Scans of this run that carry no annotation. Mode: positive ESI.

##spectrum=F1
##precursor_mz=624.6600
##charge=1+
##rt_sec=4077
606.7473=100;
607.7012=58;
605.7207=58;
368.4279=49;
589.7481=39;
296.3646=27;
324.3933=24;
300.3270=22;
356.4324=17;
268.2937=15;
323.3817=14;
522.5989=12;
267.3130=12;
508.6048=11;
568.6165=10;
494.5778=8;
566.6942=6;
301.3633=6;
571.6819=6;
588.6892=6

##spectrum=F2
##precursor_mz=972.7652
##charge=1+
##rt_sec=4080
467.4138=100;
439.4225=40;
483.4485=24;
609.5507=20;
383.3079=19;
814.7972=19;
796.7054=17;
437.3953=16;
355.2822=16;
830.7750=13;
637.5541=13;
353.2692=12;
938.7836=12;
465.4133=11;
770.6592=11;
399.2909=10;
381.3798=7;
438.4348=7;
672.6517=6;
671.5226=6;
557.5193=6;
495.4598=5;
415.2220=5;
858.6785=5;
955.1006=4;
227.0946=4;
515.5361=4;
579.5531=4;
511.5310=4;
397.3071=4;
371.2709=4;
411.3790=3;
525.4441=3;
499.3481=3;
813.8970=3;
653.6202=3

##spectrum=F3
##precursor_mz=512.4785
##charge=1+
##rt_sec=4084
456.5555=100

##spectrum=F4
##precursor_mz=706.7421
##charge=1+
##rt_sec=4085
688.7631=100;
689.7917=63;
184.0262=28;
671.8377=8;
670.8153=8;
646.7559=6;
648.7797=6;
643.6459=5;
661.8014=5;
660.7843=4;
674.8020=4;
422.4509=4;
650.7050=3;
580.4929=3;
565.8033=3;
649.7653=2;
438.4407=2;
662.9217=2;
369.3468=2;
664.9247=2;
440.4418=2;
648.0303=2;
651.6063=2

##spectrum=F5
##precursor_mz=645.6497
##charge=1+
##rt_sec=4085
109.1006=100;
123.1163=95;
95.0849=74;
137.1320=71;
97.1005=61;
111.1163=48;
151.1476=44;
165.1631=38;
627.6422=26;
125.1320=24;
113.0591=23;
183.1373=23;
155.1060=22;
149.1318=19;
179.1788=19;
121.1007=18;
137.0956=18;
165.1266=15;
141.0904=14;
151.1112=14;
135.1163=14;
207.1731=14;
163.1474=13;
107.0850=13;
189.1630=12;
603.6429=12;
179.1423=12;
123.0801=11;
587.6108=11;
193.1575=10;
139.1113=10;
207.2096=10;
193.1943=10;
191.1786=10;
125.0956=10;
197.1531=9

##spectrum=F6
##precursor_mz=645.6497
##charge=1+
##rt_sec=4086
627.7194=100;
609.7166=11;
561.5847=10;
491.5061=9;
505.5475=9;
463.5028=9;
449.4481=9;
519.5870=8;
435.4394=8;
477.5252=8;
547.6018=8;
393.4134=8;
589.6296=7;
587.6646=7;
421.4291=7;
351.3370=6;
407.4323=6;
533.5280=6;
365.3915=5;
529.5530=5;
575.6374=5;
379.3911=5;
389.4141=5;
543.5951=5;
323.3618=5;
599.6763=4;
337.3208=4;
309.2721=4;
267.2827=3;
295.2838=3;
501.5348=3;
569.6371=3;
417.4756=3;
585.6412=3;
165.1571=3;
281.2215=3

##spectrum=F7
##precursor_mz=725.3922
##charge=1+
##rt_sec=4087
351.3116=100;
707.7020=84;
669.5894=81;
708.4642=59;
333.3376=28;
339.9763=21;
706.7997=20;
364.2053=19;
365.2275=14;
451.4176=12;
668.8556=12;
452.4076=11;
426.3715=7;
667.7249=6;
425.4160=6;
361.2354=6;
592.6841=6;
440.4951=5;
627.7218=5;
362.2704=5;
697.7986=5;
666.7399=5;
453.4512=4;
717.2339=4;
438.4186=3;
613.5879=3;
665.0914=3;
454.4089=3;
690.6986=3;
606.5860=3;
689.8002=3;
679.7420=3;
479.5678=3;
599.6502=3;
538.4869=3;
706.0138=3

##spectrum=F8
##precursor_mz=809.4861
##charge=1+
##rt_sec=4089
435.4737=100;
417.4871=52;
792.5261=17;
340.0153=15;
791.8793=9;
790.6320=3

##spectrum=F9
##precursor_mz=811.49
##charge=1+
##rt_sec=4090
437.4213=100;
435.4627=91;
436.4857=68;
417.4399=46;
419.4159=46;
794.5717=41;
418.4524=37;
793.8528=29;
793.0776=20;
339.9922=20;
341.9690=12;
341.0648=11;
754.7152=8;
753.8439=7;
184.1427=5;
751.6544=3;
752.8157=3;
321.2502=3;
755.6655=3;
319.3250=3;
335.2646=3;
453.4569=2;
333.7218=2

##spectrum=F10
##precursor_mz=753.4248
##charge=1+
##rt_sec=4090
641.5032=100;
697.5636=35;
696.5533=14;
585.4414=11;
640.4905=5;
340.0042=3;
95.0849=3;
109.1007=3;
97.1007=2

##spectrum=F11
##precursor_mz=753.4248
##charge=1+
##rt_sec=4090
697.6833=100;
696.6935=29;
379.4366=13;
641.6077=10;
735.8010=6;
736.4836=5;
361.3914=5;
695.7544=4;
340.0016=3;
392.3384=2;
734.8140=2

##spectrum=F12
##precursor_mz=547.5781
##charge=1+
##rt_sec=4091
529.5565=100;
530.5457=61;
151.1403=17;
265.2848=15;
393.4143=14;
193.1936=12;
421.5038=11;
407.4706=9;
435.4961=9;
123.0523=9;
137.1773=9;
351.3627=8;
463.3668=8;
165.1162=8;
379.4301=7;
125.1129=7;
292.3476=6;
337.3650=6;
179.1588=6;
295.3068=6;
449.4827=6;
477.3909=6;
281.2785=5;
323.3881=5;
298.3214=5;
139.1367=5;
491.4068=5;
365.4351=5;
235.2564=5;
153.1403=5;
361.4413=4;
309.3152=4;
253.3111=4;
473.5797=4;
511.6939=4;
237.2002=4

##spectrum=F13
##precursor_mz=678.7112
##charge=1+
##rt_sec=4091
678.7100=100;
366.3719=3;
352.3925=3;
660.7000=2;
661.7029=1;
367.3753=1;
353.3958=1;
662.7162=1;
356.3875=1

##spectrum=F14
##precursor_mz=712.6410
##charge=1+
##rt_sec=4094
467.4319=100;
495.4490=96;
439.4163=45;
523.4854=4;
468.1264=2;
496.0871=2

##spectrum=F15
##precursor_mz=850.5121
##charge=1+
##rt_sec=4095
832.9974=100;
815.7408=61;
577.6599=54;
184.0630=47;
794.8677=44;
833.9829=27;
549.5871=25;
551.5981=24;
832.2387=23;
576.6439=22;
495.5007=21;
661.7268=19;
794.0871=18;
665.7721=17;
790.8203=15;
633.7466=15;
791.8532=12;
797.6997=11;
523.4651=11;
563.4962=10;
467.5300=9;
709.7668=9;
626.9117=8;
591.3727=8;
535.5434=8;
479.3820=7;
584.2634=7;
823.1091=7;
773.9922=7;
474.5424=6;
792.9243=6;
625.9183=6;
593.5558=6;
565.6190=6;
493.5080=6;
816.9246=6

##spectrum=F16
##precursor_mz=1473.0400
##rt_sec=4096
1455.6508=100;
679.4204=85;
1463.7632=78;
601.5671=71;
874.0133=59;
1454.8392=50;
871.6527=49;
898.6309=46;
899.6683=43;
890.4806=43;
717.8484=42;
875.7389=40;
1164.5568=36;
867.5582=36;
1445.3857=35;
393.2837=33;
1366.4109=31;
1192.8914=30;
344.2366=26;
1429.4485=26;
849.7111=24;
1199.2007=23;
881.5389=23;
573.5471=22;
649.4620=20;
853.7078=19;
821.3544=19;
1218.6201=18;
554.0301=17;
900.8213=17;
981.0234=15;
621.2478=15;
894.5649=14;
422.4093=14;
597.7347=14;
923.9078=14

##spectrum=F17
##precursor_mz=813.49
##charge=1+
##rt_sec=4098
795.8450=100;
184.0426=86;
437.4370=85;
795.2157=60;
436.4855=55;
796.5226=51;
419.4328=35;
435.4521=24;
474.4644=17;
342.0475=15;
417.4796=15;
628.6991=11;
339.6699=10;
420.3801=9;
291.1056=8;
421.4852=7;
778.0130=7;
753.8540=7;
343.0443=6;
184.9612=6;
777.2893=6;
754.9559=5;
344.0826=5;
805.1025=5;
341.0828=4;
475.5054=4;
671.7620=4;
672.8354=4;
778.8223=4;
752.8321=4;
755.8109=4;
292.1683=4;
473.7186=3;
767.8064=3;
757.7170=3;
742.6273=3

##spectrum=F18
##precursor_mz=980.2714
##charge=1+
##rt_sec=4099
281.0500=100;
341.0163=91;
355.0686=89;
221.0835=86;
149.0443=67;
359.0270=67;
299.0606=63;
225.0420=47;
415.0351=42;
239.0940=28;
285.0085=27;
429.0868=24;
147.0651=23;
207.0315=20;
266.9976=17;
400.9829=16;
326.9645=13;
344.9755=12;
475.0004=8;
167.0548=7;
418.9946=5;
324.9857=5;
295.1023=5;
209.0109=4;
460.9497=3;
489.0548=3;
503.1038=3;
223.0631=2;
265.0206=2

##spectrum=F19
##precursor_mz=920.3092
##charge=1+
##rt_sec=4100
221.0836=100;
225.0422=57;
281.0501=42;
149.0443=40;
239.0942=30;
299.0608=25;
207.0317=25;
295.1019=20;
147.0651=16;
184.0728=13;
355.0689=11;
369.1205=6;
209.0108=5;
167.0549=5;
341.0161=3;
285.0091=3;
313.1118=2;
266.9983=2

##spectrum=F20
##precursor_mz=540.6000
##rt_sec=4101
540.5962=100;
521.5834=8;
283.3180=3;
297.3338=3;
282.3147=3;
296.3302=2;
232.1689=2;
522.5865=2

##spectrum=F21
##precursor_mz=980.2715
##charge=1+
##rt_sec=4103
281.0502=100;
221.0835=98;
149.0441=85;
341.0162=78;
355.0683=72;
299.0603=63;
225.0417=48;
359.0275=45;
147.0650=36;
342.0170=35;
357.0652=33;
285.0087=32;
239.0938=31;
343.0139=30;
282.0497=29;
361.0248=28;
356.0697=27;
360.0271=25;
283.0468=25;
417.0323=23;
222.0839=23;
207.0316=22;
300.0617=21;
301.0572=21;
415.0341=19;
416.0338=18;
429.0865=18;
226.0423=16;
223.0805=16;
266.9972=15;
344.9763=13;
431.0814=11;
326.9630=9;
151.0407=9;
208.0341=7;
150.0456=7

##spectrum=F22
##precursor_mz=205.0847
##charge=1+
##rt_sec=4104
93.0866=100;
103.9722=100;
132.9130=98;
114.9711=91;
146.0918=88;
190.9955=88;
146.0854=85;
103.8636=80

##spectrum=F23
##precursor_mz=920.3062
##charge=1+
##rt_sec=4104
221.0835=100;
225.0421=61;
149.0443=51;
281.0500=38;
184.0727=36;
239.0941=28;
207.0316=26;
299.0605=22;
222.0840=22;
147.0651=18;
223.0798=17;
295.1022=15;
226.0421=14;
282.0498=13;
283.0476=12;
227.0384=11;
355.0677=8;
301.0575=7;
300.0620=7;
296.1014=6;
240.0957=6;
151.0405=6;
552.6048=5;
319.2237=5;
639.4894=5;
209.0122=5;
208.0306=5;
209.0266=5;
369.1176=4;
150.0430=4;
297.0995=4;
356.0710=3;
167.0552=3;
357.0643=3;
371.1195=3;
370.1250=3

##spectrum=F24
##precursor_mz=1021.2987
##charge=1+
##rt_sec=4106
1004.0834=100;
1003.1266=94;
524.6397=79;
497.5472=59;
525.6618=55;
613.6266=48;
1012.4688=33;
962.0735=31;
961.1888=27;
614.8045=25;
658.6979=22;
766.7515=20;
949.9934=20;
985.2780=19;
987.0113=19;
630.6646=18;
977.9413=18;
631.5642=17;
409.3992=16;
585.6622=15;
964.0345=15;
993.4465=15;
552.7549=13;
659.6068=12;
590.5367=12;
553.8478=12;
487.5160=12;
989.1075=11;
633.5947=11;
933.4967=11;
946.9406=11;
709.6578=11;
962.9948=11;
1015.3030=10;
682.5652=10;
752.4512=9

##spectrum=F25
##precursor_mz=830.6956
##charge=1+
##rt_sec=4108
184.0097=100;
689.7048=15;
812.8764=11;
645.5930=3;
811.8376=3;
592.6089=2

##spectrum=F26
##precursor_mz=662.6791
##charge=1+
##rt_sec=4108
109.1006=100;
95.0849=96;
644.6700=90;
123.1162=73;
97.1005=52;
111.1162=41;
137.1319=39;
284.2947=33;
121.1007=29;
149.1317=27;
634.6850=27;
125.1320=24;
151.1476=24;
340.3560=23;
368.3862=17;
620.6771=16;
266.2839=13;
323.3255=9;
379.3771=9;
294.3132=9;
135.1156=9;
107.0853=8;
122.1029=8;
125.0962=8;
301.8201=8;
124.1190=8;
99.0806=7;
280.0262=7;
450.8153=7;
104.1075=7;
93.0440=7;
130.9614=6;
386.4228=6

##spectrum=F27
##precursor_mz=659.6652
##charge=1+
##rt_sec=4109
641.7355=100;
623.7358=13;
365.3903=9;
601.7780=8;
505.5873=8;
435.4319=8;
519.6034=8;
491.5099=7;
267.2431=7;
337.3314=7;
603.5912=7;
323.3358=7;
351.4098=7;
449.5104=7;
379.4082=7;
393.4676=7;
309.2932=6;
613.7381=6;
281.2929=6;
421.4663=6;
589.6365=6;
239.2111=6;
463.4626=6;
547.6008=6;
533.5640=5;
295.3206=5;
575.7128=5;
225.2102=5;
642.6969=5;
571.6541=4;
211.1672=4;
561.6110=4;
599.7314=4;
543.5946=4;
585.7404=3;
583.6994=3

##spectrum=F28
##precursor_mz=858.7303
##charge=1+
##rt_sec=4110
184.0091=100;
717.6725=59;
840.8170=11;
620.6023=4;
839.8992=3;
673.6791=3;
798.7944=2

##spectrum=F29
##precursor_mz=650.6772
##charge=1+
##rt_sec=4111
295.2984=100;
650.6775=98;
323.3295=93;
632.6675=35;
338.3412=12;
95.0849=12;
324.3608=11;
352.3913=10;
356.3871=9;
366.3718=9;
109.1006=9;
328.3555=8;
267.2673=8;
351.3613=8;
97.1005=5;
123.1163=5;
137.1323=3;
340.3564=3;
111.1166=3;
310.3465=2;
326.3410=2;
296.3294=2;
282.3140=2

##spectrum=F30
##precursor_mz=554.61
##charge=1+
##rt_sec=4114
554.6126=100;
297.3338=33;
296.3304=25;
535.5994=17;
536.6031=6;
298.3371=5;
301.3286=4;
300.3250=3

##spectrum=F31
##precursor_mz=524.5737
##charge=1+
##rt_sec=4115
506.6540=100;
507.6122=49;
296.3694=35

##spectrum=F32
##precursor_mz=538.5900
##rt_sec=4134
520.6227=100;
521.5931=32;
282.3214=25;
296.3166=19;
338.3738=15

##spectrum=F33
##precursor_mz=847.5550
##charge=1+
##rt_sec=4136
491.5927=100;
473.5541=61;
830.3289=21;
322.0001=15;
662.6868=15;
490.9622=8;
829.0362=6;
184.0504=6;
786.9066=2

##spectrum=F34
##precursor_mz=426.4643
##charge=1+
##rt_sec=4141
338.3767=100;
356.3875=77;
426.4651=75;
340.3925=8;
339.3844=6;
382.4391=4;
324.3611=2

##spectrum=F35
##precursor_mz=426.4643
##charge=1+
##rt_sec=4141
426.4671=100;
356.4417=64;
339.4101=58;
340.3865=6;
382.4611=3;
324.4014=2

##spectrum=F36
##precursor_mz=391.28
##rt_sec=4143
149.0087=100;
279.0753=99;
113.1307=35;
167.0323=22;
261.0388=13;
373.3684=5

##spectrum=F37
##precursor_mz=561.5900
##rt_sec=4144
543.5131=100;
165.1316=17;
505.5194=15;
477.4918=15;
435.4818=15;
337.3569=14;
463.5349=14;
379.3804=14;
351.3108=14;
421.4055=13;
393.4316=13;
449.4568=13;
491.5648=12;
365.4092=12;
151.1067=12;
309.2433=12;
407.4059=11;
123.1057=11;
323.3116=11;
295.2488=9;
193.1718=8;
207.1765=8;
137.0850=7;
281.2130=7;
179.1383=7;
267.3354=6;
417.4546=6;
125.0606=5;
253.2758=5;
249.3049=5;
459.5267=5;
239.2352=5;
291.2435=4;
375.3694=4;
544.2749=4;
139.0778=4

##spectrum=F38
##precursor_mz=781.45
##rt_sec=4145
725.6430=100;
407.3700=63;
763.7801=44;
389.4077=30;
764.5386=25;
762.7747=20;
724.7333=16;
746.7231=16;
509.5348=10;
669.6627=10;
340.1024=10;
392.2789=9;
723.7886=7;
745.9286=6;
390.3370=6;
508.4677=6;
537.5440=6;
393.4179=5;
640.6786=4;
510.6232=4;
552.7640=4;
521.5831=3;
722.7192=3;
721.8722=3;
481.4808=3;
707.7242=3;
522.6182=3;
752.9263=3;
683.7841=3;
735.8300=3;
753.8400=3;
507.4431=3;
495.5021=3;
737.8390=3;
536.5757=3;
420.4158=3

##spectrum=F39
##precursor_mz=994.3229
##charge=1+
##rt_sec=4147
221.0835=100;
225.0421=59;
149.0443=49;
281.0500=43;
239.0941=29;
207.0318=27;
222.0840=25;
299.0608=23;
282.0502=17;
147.0651=16;
295.1015=14;
226.0424=12;
355.0680=10;
300.0613=9;
240.0946=7;
208.0314=5;
296.1030=5;
209.0110=4;
167.0544=4;
369.1160=4;
356.0654=3;
150.0431=3;
285.0110=3;
266.9991=3;
370.1233=3;
341.0192=2

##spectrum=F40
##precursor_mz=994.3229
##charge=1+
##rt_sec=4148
221.0836=100;
225.0422=58;
281.0501=41;
149.0443=41;
239.0941=28;
207.0317=24;
299.0609=24;
147.0651=16;
295.1019=14;
355.0688=10;
209.0115=5;
369.1203=5;
167.0550=4;
285.0090=3;
341.0164=3;
359.0244=2;
227.0227=2

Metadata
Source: Homo sapiens
Acquired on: LTQ Orbitrap Velos
Treatment: mock infection
Extract: MPLEx chloroform phase (lipids)
Time: 0 h
Material: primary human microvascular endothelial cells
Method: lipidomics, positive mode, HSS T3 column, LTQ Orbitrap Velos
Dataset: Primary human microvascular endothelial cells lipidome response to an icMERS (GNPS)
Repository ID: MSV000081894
